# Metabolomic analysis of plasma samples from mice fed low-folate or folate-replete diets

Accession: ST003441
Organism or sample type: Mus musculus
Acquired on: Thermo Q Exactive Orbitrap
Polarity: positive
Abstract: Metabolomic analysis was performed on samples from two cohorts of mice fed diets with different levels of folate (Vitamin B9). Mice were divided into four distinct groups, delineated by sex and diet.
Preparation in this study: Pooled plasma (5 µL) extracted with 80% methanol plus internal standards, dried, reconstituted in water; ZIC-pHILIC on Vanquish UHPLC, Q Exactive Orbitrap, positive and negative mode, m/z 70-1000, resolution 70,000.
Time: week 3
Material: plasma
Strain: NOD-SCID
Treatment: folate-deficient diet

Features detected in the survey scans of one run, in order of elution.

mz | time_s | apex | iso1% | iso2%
210.109 | 824 | 2.5e5 | - | -
130.126 | 824 | 2.0e5 | - | -
402.164 | 824 | 1.7e5 | - | -
447.346 | 824 | 1.0e5 | - | -
434.334 | 825 | 9.2e4 | - | -
212.178 | 825 | 8.7e4 | - | -
363.046 | 826 | 1.4e5 | - | -
166.144 | 828 | 8.8e4 | - | -
219.195 | 831 | 8.5e4 | - | -
130.050 | 833 | 8.7e4 | - | -
231.069 | 834 | 2.0e5 | - | -
70.065 | 837 | 4.1e5 | - | -
212.176 | 837 | 1.0e5 | - | -
249.185 | 839 | 9.6e4 | - | -
175.110 | 841 | 6.9e5 | - | -
175.108 | 841 | 3.7e5 | - | -
175.060 | 841 | 3.1e5 | - | -
175.131 | 842 | 2.4e5 | - | -
128.071 | 843 | 1.8e5 | - | -
251.047 | 843 | 9.2e4 | - | -
388.202 | 845 | 1.6e5 | - | -
162.076 | 845 | 1.2e5 | - | -
415.176 | 845 | 1.1e5 | - | -
235.913 | 845 | 1.1e5 | - | -
180.074 | 846 | 1.3e5 | - | -
74.023 | 846 | 1.1e5 | - | -
219.083 | 847 | 1.1e6 | 11 | -
116.071 | 847 | 1.0e6 | - | -
393.194 | 847 | 2.5e5 | - | -
359.239 | 847 | 1.7e5 | - | -
241.065 | 847 | 1.4e5 | - | -
114.103 | 847 | 1.3e5 | - | -
384.221 | 847 | 1.1e5 | - | -
423.182 | 847 | 1.1e5 | - | -
391.052 | 847 | 8.7e4 | - | -
70.065 | 848 | 6.9e5 | - | -
167.104 | 848 | 4.9e5 | - | -
157.108 | 848 | 4.5e5 | - | -
185.135 | 848 | 2.2e5 | - | -
212.084 | 848 | 2.1e5 | - | -
127.098 | 848 | 1.5e5 | - | -
131.129 | 848 | 1.2e5 | - | -
254.092 | 848 | 1.2e5 | - | -
393.182 | 848 | 9.4e4 | - | -
175.125 | 849 | 1.1e6 | - | -
371.212 | 849 | 6.1e5 | 19 | -
349.230 | 849 | 4.4e5 | - | -
238.115 | 849 | 2.5e5 | - | -
253.096 | 849 | 1.9e5 | - | -
175.134 | 849 | 1.9e5 | - | -
208.191 | 849 | 1.3e5 | - | -
87.079 | 849 | 1.0e5 | - | -
175.111 | 850 | 1.1e6 | - | -
175.179 | 850 | 5.3e5 | - | -
396.214 | 850 | 5.2e5 | - | -
387.210 | 850 | 4.4e5 | - | -
207.109 | 850 | 4.4e5 | - | -
381.220 | 850 | 2.9e5 | - | -
213.075 | 850 | 2.6e5 | - | -
75.075 | 850 | 1.7e5 | - | -
237.081 | 850 | 1.5e5 | - | -
219.109 | 850 | 1.5e5 | - | -
408.188 | 850 | 1.3e5 | - | -
179.090 | 852 | 3.6e5 | - | -
235.057 | 852 | 2.7e5 | - | -
187.131 | 852 | 1.3e5 | - | -
403.203 | 852 | 9.3e4 | - | -
184.130 | 853 | 4.9e5 | - | -
138.105 | 853 | 3.7e5 | - | -
185.060 | 853 | 1.2e5 | - | -
317.059 | 853 | 1.1e5 | - | -
219.174 | 853 | 1.0e5 | - | -
136.076 | 853 | 8.9e4 | - | -
229.091 | 854 | 2.3e5 | - | -
185.136 | 854 | 2.1e5 | - | -
175.104 | 854 | 1.7e5 | - | -
122.084 | 854 | 1.4e5 | - | -
259.075 | 854 | 1.3e5 | - | -
82.014 | 854 | 1.1e5 | - | -
226.180 | 854 | 1.0e5 | - | -
185.139 | 854 | 8.5e4 | - | -
185.119 | 855 | 2.2e5 | - | -
125.090 | 855 | 9.4e4 | - | -
151.112 | 856 | 9.1e4 | - | -
185.120 | 858 | 1.6e5 | - | -
673.229 | 859 | 1.9e5 | - | -
144.982 | 862 | 1.2e6 | - | -
117.091 | 865 | 9.5e5 | - | -
900.810 | 865 | 8.9e4 | - | -
144.982 | 866 | 1.2e6 | - | -
233.915 | 866 | 1.1e5 | - | -
80.049 | 866 | 9.7e4 | - | -
889.320 | 867 | 1.6e5 | 99 | -
137.106 | 869 | 8.6e4 | - | -
849.340 | 870 | 1.9e5 | 78 | -
141.051 | 870 | 8.5e4 | - | -
900.310 | 873 | 1.6e5 | - | -
220.925 | 873 | 1.2e5 | - | -
898.331 | 873 | 1.0e5 | - | -
142.086 | 887 | 9.4e4 | - | -
212.177 | 889 | 1.3e5 | - | -
400.887 | 890 | 1.1e5 | - | -
212.081 | 890 | 1.0e5 | - | -
396.915 | 894 | 1.8e5 | - | -
215.016 | 894 | 9.2e4 | - | -
202.922 | 895 | 8.7e4 | - | -
674.231 | 901 | 8.7e4 | - | -
110.071 | 902 | 1.2e5 | - | -
382.876 | 904 | 1.4e5 | - | -
165.088 | 905 | 2.8e5 | - | -
212.015 | 905 | 1.1e5 | - | -
391.960 | 907 | 1.3e5 | - | -
130.050 | 908 | 9.4e4 | - | -
135.107 | 908 | 8.4e4 | - | -
118.086 | 910 | 1.1e6 | - | -
117.091 | 911 | 1.2e6 | - | -
172.116 | 912 | 1.6e5 | - | -
212.109 | 912 | 1.4e5 | - | -
130.159 | 921 | 1.3e5 | - | -
118.086 | 924 | 1.1e6 | - | -
191.139 | 925 | 9.9e4 | - | -
156.077 | 931 | 7.4e5 | - | -
163.075 | 931 | 8.9e4 | - | -
195.123 | 934 | 9.9e4 | - | -
168.138 | 937 | 2.1e5 | - | -
318.938 | 939 | 1.0e5 | - | -
118.086 | 944 | 1.2e6 | - | -
117.091 | 944 | 1.0e6 | - | -
212.087 | 944 | 2.8e5 | - | -
240.142 | 944 | 8.9e4 | - | -
262.888 | 945 | 5.2e5 | - | -
284.870 | 945 | 2.9e5 | - | -
212.081 | 945 | 1.4e5 | - | -
257.933 | 947 | 7.3e5 | - | -
212.014 | 947 | 1.4e5 | - | -
306.852 | 947 | 1.2e5 | - | -
104.071 | 948 | 5.2e5 | - | -
226.180 | 950 | 8.7e4 | - | -
337.899 | 952 | 2.6e5 | - | -
212.176 | 952 | 1.5e5 | - | -
342.854 | 952 | 1.2e5 | - | -
135.107 | 957 | 8.8e4 | - | -
278.903 | 963 | 1.0e5 | - | -
173.117 | 964 | 1.2e5 | - | -
135.107 | 969 | 1.0e5 | - | -
274.932 | 970 | 1.5e5 | - | -
233.967 | 971 | 1.0e5 | - | -
173.137 | 971 | 9.8e4 | - | -
97.991 | 974 | 1.2e5 | - | -
135.097 | 976 | 9.4e4 | - | -
212.109 | 977 | 1.4e5 | - | -
119.090 | 979 | 9.3e4 | - | -
261.121 | 981 | 1.7e5 | - | -
194.085 | 982 | 4.0e5 | - | -
136.062 | 982 | 8.8e4 | - | -
135.107 | 988 | 9.7e4 | - | -
375.937 | 993 | 1.3e5 | - | -
155.107 | 994 | 3.1e5 | - | -
212.087 | 994 | 3.0e5 | - | -
212.081 | 994 | 1.5e5 | - | -
249.185 | 994 | 9.9e4 | - | -
212.106 | 996 | 3.2e5 | - | -
213.095 | 996 | 2.3e5 | - | -
212.013 | 996 | 1.5e5 | - | -
311.945 | 996 | 1.3e5 | - | -
135.106 | 996 | 1.2e5 | - | -
207.124 | 996 | 8.7e4 | - | -
215.094 | 997 | 1.9e5 | - | -
304.899 | 997 | 1.4e5 | - | -
209.069 | 997 | 1.0e5 | - | -
161.096 | 998 | 8.7e4 | - | -
212.179 | 999 | 1.4e5 | - | -
352.921 | 999 | 1.0e5 | - | -
352.909 | 999 | 9.6e4 | - | -
170.118 | 1004 | 8.5e4 | - | -
154.044 | 1011 | 1.1e5 | - | -
114.091 | 1014 | 9.2e5 | - | -
205.086 | 1014 | 1.5e5 | - | -
351.937 | 1017 | 1.4e5 | - | -
452.880 | 1020 | 1.3e5 | - | -
143.040 | 1021 | 1.8e5 | - | -
146.980 | 1022 | 6.6e5 | - | -
186.124 | 1022 | 1.3e5 | - | -
193.095 | 1023 | 2.8e5 | - | -
252.049 | 1023 | 2.1e5 | - | -
217.107 | 1023 | 1.1e5 | - | -
212.085 | 1025 | 3.3e5 | - | -
212.109 | 1025 | 1.5e5 | - | -
74.096 | 1025 | 1.1e5 | - | -
212.103 | 1026 | 3.0e5 | - | -
126.103 | 1026 | 2.3e5 | - | -
212.177 | 1026 | 1.5e5 | - | -
135.096 | 1026 | 1.3e5 | - | -
198.001 | 1026 | 1.0e5 | - | -
172.133 | 1027 | 8.4e5 | - | -
244.933 | 1027 | 9.4e4 | - | -
251.054 | 1030 | 1.9e5 | - | -
445.165 | 1031 | 3.2e5 | - | -
113.071 | 1032 | 1.1e5 | - | -
421.173 | 1032 | 9.2e4 | - | -
